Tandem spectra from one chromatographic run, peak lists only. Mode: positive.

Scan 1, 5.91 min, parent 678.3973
137.132 (13), 181.051 (6), 231.103 (5), 249.112 (7), 295.168 (6), 313.180 (22), 331.191 (100), 332.193 (11), 348.217 (22), 349.207 (6)

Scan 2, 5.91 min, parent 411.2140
191.106 (33), 205.158 (31), 223.109 (15), 265.156 (23), 275.129 (64), 275.159 (18), 293.149 (59), 311.165 (100), 393.240 (21), 393.271 (16)

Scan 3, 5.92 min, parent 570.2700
247.148 (8), 265.159 (18), 275.143 (9), 283.170 (13), 293.154 (40), 297.112 (8), 311.166 (100), 312.168 (11), 353.174 (8), 371.184 (10)

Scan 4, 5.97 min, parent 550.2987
83.050 (25), 267.175 (25), 285.187 (20), 295.170 (22), 313.182 (44), 373.203 (11), 433.225 (59), 434.227 (11), 473.257 (100), 474.258 (20)

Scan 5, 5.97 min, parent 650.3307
265.159 (35), 267.178 (39), 283.169 (30), 293.156 (100), 295.170 (45), 311.166 (85), 313.180 (59), 353.177 (36), 475.234 (97), 573.274 (38)

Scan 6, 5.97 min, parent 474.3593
83.051 (29), 161.133 (33), 189.165 (41), 203.144 (34), 221.157 (53), 421.343 (49), 439.361 (100), 440.359 (82), 455.331 (27), 457.334 (91)

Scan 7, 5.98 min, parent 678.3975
137.133 (11), 181.051 (5), 231.102 (5), 249.113 (9), 295.171 (6), 313.181 (20), 331.193 (100), 332.195 (12), 348.217 (25), 349.208 (6)

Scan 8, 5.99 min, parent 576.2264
295.170 (12), 311.160 (8), 313.182 (7), 333.142 (11), 365.176 (9), 393.170 (83), 394.174 (32), 453.191 (100), 454.193 (48), 576.234 (71)

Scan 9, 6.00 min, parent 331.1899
93.070 (17), 95.084 (13), 97.027 (12), 125.024 (27), 137.060 (22), 137.133 (29), 149.073 (19), 165.056 (100), 175.076 (12), 221.150 (16)

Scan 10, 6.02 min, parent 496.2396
105.033 (100), 225.131 (14), 257.191 (15), 267.171 (26), 285.187 (14), 286.187 (16), 295.171 (35), 313.180 (28), 314.183 (24), 496.242 (61)

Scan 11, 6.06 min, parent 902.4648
105.033 (17), 267.176 (5), 285.185 (7), 295.170 (6), 313.180 (12), 433.223 (52), 434.228 (5), 495.236 (100), 496.244 (20), 572.281 (9)

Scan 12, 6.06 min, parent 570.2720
105.033 (7), 247.148 (8), 265.159 (19), 275.142 (9), 283.170 (13), 293.155 (42), 311.166 (100), 312.168 (11), 353.175 (9), 371.187 (11)

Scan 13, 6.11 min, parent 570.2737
247.147 (7), 265.158 (18), 275.143 (8), 283.168 (12), 293.153 (38), 297.111 (6), 311.165 (100), 312.167 (9), 353.174 (8), 371.183 (10)

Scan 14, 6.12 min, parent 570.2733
105.033 (7), 247.147 (9), 265.158 (19), 275.142 (10), 283.169 (13), 293.154 (45), 311.165 (100), 312.167 (12), 353.174 (9), 371.185 (12)

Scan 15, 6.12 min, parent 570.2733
247.147 (8), 265.157 (19), 275.142 (9), 283.168 (13), 293.153 (47), 297.111 (7), 311.165 (100), 312.166 (11), 353.173 (9), 371.184 (11)

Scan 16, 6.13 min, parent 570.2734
247.147 (6), 265.158 (15), 275.141 (8), 283.168 (10), 293.152 (32), 297.111 (6), 311.164 (100), 312.166 (9), 353.173 (8), 371.183 (9)

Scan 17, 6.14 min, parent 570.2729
247.146 (8), 265.158 (19), 275.141 (9), 283.167 (13), 293.153 (44), 297.109 (7), 311.164 (100), 312.164 (11), 353.172 (9), 371.183 (11)

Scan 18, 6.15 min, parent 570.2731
247.145 (7), 265.156 (17), 275.140 (8), 283.167 (11), 293.152 (35), 297.109 (6), 311.163 (100), 312.165 (9), 353.173 (7), 371.183 (9)

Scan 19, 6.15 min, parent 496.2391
105.032 (100), 177.054 (31), 257.186 (20), 267.173 (32), 285.183 (30), 286.186 (14), 295.162 (23), 313.175 (34), 314.177 (16), 496.234 (65)

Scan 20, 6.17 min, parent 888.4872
105.032 (14), 267.170 (9), 285.180 (6), 295.165 (7), 313.177 (13), 317.208 (10), 433.216 (44), 495.232 (100), 496.237 (19), 572.281 (6)

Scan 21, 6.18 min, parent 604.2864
105.032 (8), 223.073 (100), 224.075 (7), 241.079 (10), 265.159 (7), 283.166 (11), 293.149 (14), 311.158 (27), 329.174 (7), 569.243 (13)

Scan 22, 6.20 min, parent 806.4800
267.171 (26), 277.155 (12), 295.164 (100), 296.169 (12), 313.175 (72), 314.175 (12), 317.206 (17), 355.187 (49), 373.195 (29), 490.276 (45)

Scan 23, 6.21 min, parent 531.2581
195.116 (18), 203.098 (15), 223.104 (15), 237.161 (16), 265.156 (25), 283.162 (27), 293.148 (40), 311.158 (100), 371.176 (15), 514.330 (17)

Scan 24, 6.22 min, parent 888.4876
105.032 (15), 267.170 (8), 295.162 (8), 313.175 (14), 317.204 (9), 433.214 (46), 434.216 (7), 495.229 (100), 496.233 (19), 572.273 (8)

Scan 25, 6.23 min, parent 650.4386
267.171 (3), 295.167 (3), 299.199 (45), 300.203 (4), 313.177 (4), 317.210 (100), 318.212 (12), 334.233 (5), 475.230 (8), 573.260 (2)

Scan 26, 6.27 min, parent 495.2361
105.034 (87), 177.055 (18), 201.128 (14), 257.155 (14), 257.190 (19), 267.174 (37), 285.184 (27), 295.169 (25), 313.180 (36), 495.239 (100)

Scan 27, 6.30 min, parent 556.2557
245.146 (4), 333.144 (9), 334.155 (5), 365.175 (4), 393.164 (48), 394.169 (28), 453.192 (69), 454.195 (35), 455.193 (4), 556.258 (100)

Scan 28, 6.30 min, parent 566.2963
243.138 (24), 267.171 (51), 281.149 (21), 285.183 (52), 295.168 (64), 309.149 (28), 313.178 (73), 327.157 (22), 373.195 (22), 489.244 (100)

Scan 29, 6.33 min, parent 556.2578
312.163 (4), 329.176 (5), 330.173 (5), 333.146 (9), 393.166 (47), 394.168 (26), 453.188 (68), 454.191 (37), 455.190 (5), 556.259 (100)

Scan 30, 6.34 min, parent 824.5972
299.199 (22), 300.202 (5), 317.210 (100), 318.214 (12), 334.236 (14), 439.353 (5), 455.343 (5), 473.362 (59), 474.364 (10), 508.395 (6)

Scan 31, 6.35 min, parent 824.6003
161.131 (5), 299.199 (28), 300.203 (5), 317.211 (100), 318.217 (14), 334.240 (14), 455.344 (5), 473.362 (62), 474.370 (8), 508.398 (6)

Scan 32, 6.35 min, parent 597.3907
125.131 (20), 126.136 (2), 161.059 (42), 162.064 (3), 175.072 (7), 201.090 (2), 217.118 (5), 299.200 (100), 300.203 (13), 311.164 (1)

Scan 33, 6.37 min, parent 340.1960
172.094 (19), 189.093 (14), 248.028 (8), 269.144 (13), 337.136 (5), 340.200 (100)

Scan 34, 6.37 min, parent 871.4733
131.047 (15), 317.209 (27), 329.172 (74), 330.180 (27), 389.196 (22), 390.197 (12), 519.238 (20), 520.236 (13), 555.255 (100), 556.256 (19)

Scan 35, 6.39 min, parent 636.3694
247.146 (6), 265.156 (20), 275.143 (10), 283.165 (12), 293.151 (40), 294.158 (9), 311.163 (100), 312.165 (19), 353.180 (7), 371.178 (12)

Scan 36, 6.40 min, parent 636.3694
247.147 (8), 265.160 (14), 275.140 (8), 283.166 (12), 293.152 (38), 311.163 (100), 312.167 (16), 313.169 (7), 353.171 (7), 371.182 (12)

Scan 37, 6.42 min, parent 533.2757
249.164 (29), 267.176 (31), 277.159 (100), 278.163 (49), 293.154 (30), 295.170 (83), 296.172 (48), 311.165 (51), 355.192 (41), 356.196 (22)

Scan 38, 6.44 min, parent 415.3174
119.089 (3), 135.114 (3), 147.118 (3), 161.133 (3), 175.151 (6), 207.176 (3), 379.298 (8), 397.312 (28), 398.315 (6), 415.321 (100)

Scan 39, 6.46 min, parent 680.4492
175.075 (3), 297.185 (29), 299.200 (11), 315.195 (25), 316.195 (4), 317.211 (39), 318.214 (4), 329.209 (6), 347.222 (100), 348.227 (13)

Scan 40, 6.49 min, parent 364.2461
161.060 (11), 175.075 (18), 177.055 (17), 297.185 (100), 298.188 (16), 315.195 (50), 316.197 (9), 329.212 (12), 347.221 (45), 348.225 (7)

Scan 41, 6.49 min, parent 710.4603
175.075 (2), 177.055 (3), 297.183 (26), 298.187 (3), 315.194 (25), 316.200 (4), 329.210 (3), 347.221 (100), 348.224 (14), 364.247 (2)

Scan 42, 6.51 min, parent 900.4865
297.185 (22), 311.163 (13), 315.195 (25), 329.173 (92), 330.182 (12), 347.221 (100), 389.194 (37), 519.236 (32), 554.276 (14), 555.257 (46)

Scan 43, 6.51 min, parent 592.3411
211.111 (10), 225.125 (10), 237.128 (10), 239.143 (9), 267.174 (39), 277.157 (17), 295.170 (100), 296.173 (13), 313.179 (35), 355.187 (13)

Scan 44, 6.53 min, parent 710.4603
161.060 (2), 175.075 (3), 177.055 (3), 297.184 (27), 298.186 (3), 315.194 (23), 316.197 (3), 329.213 (2), 347.221 (100), 348.223 (14)

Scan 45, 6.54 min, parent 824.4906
267.174 (7), 277.158 (3), 285.180 (3), 295.168 (23), 296.171 (3), 313.179 (100), 314.182 (14), 347.219 (4), 461.253 (14), 478.277 (8)

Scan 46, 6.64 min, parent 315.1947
147.085 (32), 161.061 (65), 165.053 (21), 175.071 (41), 177.054 (100), 187.072 (18), 189.089 (32), 213.093 (18), 287.231 (19), 297.181 (34)

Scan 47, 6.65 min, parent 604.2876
105.034 (10), 223.074 (100), 224.080 (10), 241.084 (15), 265.154 (8), 283.166 (11), 293.151 (16), 311.162 (31), 329.170 (7), 569.250 (18)

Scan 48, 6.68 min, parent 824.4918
267.173 (5), 285.182 (3), 295.167 (21), 313.178 (100), 314.180 (13), 347.217 (3), 383.219 (3), 461.249 (17), 462.249 (3), 478.276 (9)

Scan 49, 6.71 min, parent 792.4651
267.173 (3), 295.166 (18), 296.179 (3), 313.178 (100), 314.179 (12), 315.192 (6), 347.220 (4), 355.193 (3), 461.253 (20), 478.276 (11)

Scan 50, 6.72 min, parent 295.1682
83.088 (20), 95.051 (17), 147.115 (18), 173.133 (20), 187.110 (18), 197.100 (22), 197.132 (30), 211.112 (25), 267.176 (33), 295.165 (100)

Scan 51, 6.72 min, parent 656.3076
131.049 (15), 283.166 (8), 333.140 (13), 348.225 (13), 393.168 (71), 394.170 (29), 453.181 (100), 454.192 (37), 581.240 (7), 656.308 (92)

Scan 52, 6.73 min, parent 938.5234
267.172 (5), 277.157 (3), 285.183 (2), 295.167 (19), 313.179 (100), 314.181 (12), 355.188 (3), 383.219 (3), 461.250 (13), 478.277 (5)

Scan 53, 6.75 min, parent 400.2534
101.095 (25), 143.009 (10), 189.163 (11), 199.071 (100), 200.076 (17), 299.160 (96), 300.161 (31), 381.311 (14), 382.314 (9), 400.254 (27)

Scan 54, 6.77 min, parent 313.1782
143.082 (19), 145.100 (31), 147.079 (23), 155.084 (24), 157.100 (24), 163.106 (24), 207.123 (27), 225.117 (20), 267.173 (27), 313.175 (100)

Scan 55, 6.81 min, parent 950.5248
255.140 (2), 267.172 (5), 285.181 (2), 295.166 (17), 296.170 (2), 313.178 (100), 314.180 (14), 355.188 (3), 461.247 (4), 473.248 (12)

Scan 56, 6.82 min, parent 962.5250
267.173 (4), 277.157 (2), 285.184 (2), 295.168 (12), 313.180 (100), 314.182 (11), 355.188 (3), 395.220 (2), 473.251 (13), 474.253 (2)

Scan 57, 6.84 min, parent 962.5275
255.135 (2), 267.173 (4), 285.183 (2), 295.168 (13), 313.181 (100), 314.182 (11), 355.190 (3), 395.220 (3), 473.252 (13), 474.254 (2)

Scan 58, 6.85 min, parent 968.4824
313.175 (2), 314.182 (1), 335.160 (6), 336.160 (2), 395.182 (15), 396.186 (7), 435.213 (3), 495.233 (100), 496.236 (63), 497.238 (7)

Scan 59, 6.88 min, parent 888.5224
101.094 (2), 199.071 (9), 299.160 (15), 300.160 (2), 313.180 (8), 399.247 (100), 400.251 (14)

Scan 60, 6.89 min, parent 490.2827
253.121 (3), 267.173 (7), 277.157 (4), 285.184 (4), 295.169 (24), 296.170 (3), 313.182 (100), 314.182 (16), 355.189 (4), 473.252 (11)

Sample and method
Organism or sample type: Euphorbia abdelkuri
Mass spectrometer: maXis
Run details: method: LC-MS/MS reverse phase C18, ESI positive, qTOF maXis II; setting: botanical garden greenhouse; material: whole plant, pooled specimens; extract: ethyl acetate then acetonitrile
Project: Metabolomic profiles of 43 Euphorbia species
Tags: Euphorbia, LC-MS
